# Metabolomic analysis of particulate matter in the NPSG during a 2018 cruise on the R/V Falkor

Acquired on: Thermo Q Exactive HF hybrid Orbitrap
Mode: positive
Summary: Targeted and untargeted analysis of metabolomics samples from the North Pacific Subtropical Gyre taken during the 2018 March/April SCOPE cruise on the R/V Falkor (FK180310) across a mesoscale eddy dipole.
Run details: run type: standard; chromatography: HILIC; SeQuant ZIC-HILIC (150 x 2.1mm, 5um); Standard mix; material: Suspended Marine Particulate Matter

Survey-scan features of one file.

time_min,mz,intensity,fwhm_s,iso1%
11.07,83.039,3.5e4,8,-
11.07,104.908,3.4e4,15,-
11.07,113.096,3.4e4,5,-
11.07,83.086,3.2e4,13,-
11.09,88.040,6.8e4,13,-
11.09,142.123,4.3e4,10,-
11.09,171.959,4.0e4,13,-
11.10,224.014,5.4e4,10,-
11.10,128.082,5.1e4,12,-
11.10,153.128,4.4e4,13,-
11.10,138.066,4.0e4,12,-
11.10,202.108,3.7e4,9,-
11.10,114.055,3.1e4,9,-
11.12,95.049,7.0e4,7,-
11.12,169.046,6.0e4,12,-
11.12,503.912,5.2e4,24,-
11.12,542.940,4.9e4,46,-
11.12,353.982,4.6e4,12,-
11.12,195.974,4.5e4,33,-
11.12,96.081,4.5e4,22,-
11.12,180.105,4.4e4,11,-
11.12,207.073,4.4e4,23,-
11.12,173.117,4.2e4,7,-
11.12,146.118,3.7e4,10,-
11.12,222.170,3.6e4,10,-
11.13,169.134,5.8e4,21,-
11.13,137.060,4.4e4,29,-
11.13,100.087,4.1e4,14,-
11.13,107.049,3.5e4,12,-
11.13,108.081,3.5e4,6,-
11.15,183.036,6.4e4,45,-
11.15,115.123,6.0e4,90,-
11.15,320.170,4.3e4,24,-
11.15,128.118,3.7e4,13,-
11.16,242.020,9.5e4,233,-
11.16,116.118,7.8e4,32,-
11.16,217.006,4.6e4,11,-
11.16,139.087,4.4e4,17,-
11.16,123.964,3.8e4,7,-
11.16,149.133,3.6e4,7,-
